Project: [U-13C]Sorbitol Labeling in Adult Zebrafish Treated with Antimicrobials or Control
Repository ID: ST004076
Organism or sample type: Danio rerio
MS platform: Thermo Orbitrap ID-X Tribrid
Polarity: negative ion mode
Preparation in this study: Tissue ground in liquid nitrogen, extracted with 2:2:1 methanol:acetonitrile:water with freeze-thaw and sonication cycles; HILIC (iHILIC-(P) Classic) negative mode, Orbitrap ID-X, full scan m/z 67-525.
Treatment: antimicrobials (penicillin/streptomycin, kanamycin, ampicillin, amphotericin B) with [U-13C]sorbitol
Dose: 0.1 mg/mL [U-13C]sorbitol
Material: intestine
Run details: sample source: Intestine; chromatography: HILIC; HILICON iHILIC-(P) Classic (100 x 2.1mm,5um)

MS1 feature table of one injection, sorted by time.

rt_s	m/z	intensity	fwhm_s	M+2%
5	127.897	6.3e3	7	-
5	295.191	6.3e3	15	-
5	105.971	4.9e3	2	-
5	146.046	4.7e3	2	-
5	175.028	4.5e3	2	-
5	168.989	4.4e3	15	-
5	219.175	4.3e3	3	-
5	305.082	3.3e3	2	-
5	123.902	8.9e4	4	-
5	94.981	7.0e4	8	-
5	125.900	3.6e4	2	-
5	127.001	1.0e4	6	-
5	147.946	7.1e3	9	-
5	96.960	4.4e3	5	-
5	176.983	4.0e3	7	-
5	135.945	3.8e3	2	-
5	241.217	3.4e3	7	-
6	134.895	4.0e4	3	-
6	114.936	1.9e4	2	-
6	248.973	1.4e4	31	-
6	194.988	3.3e3	10	-
7	116.929	1.0e5	56	-
7	68.996	6.5e4	12	-
7	158.939	6.9e3	48	-
7	163.985	4.9e3	5	-
7	151.043	4.8e3	9	-
7	311.168	4.0e3	5	-
7	121.029	1.0e4	20	-
7	99.006	6.4e3	20	-
7	160.935	4.2e3	8	-
8	143.991	1.2e4	65	-
9	116.934	7.1e3	5	-
9	118.918	6.2e3	10	-
10	143.021	4.9e3	17	-
10	157.123	6.5e4	50	-
10	99.020	5.3e3	8	-
13	105.989	1.6e4	11	-
13	143.035	6.1e3	11	-
14	141.013	3.3e3	4	-
14	120.038	2.4e4	15	-
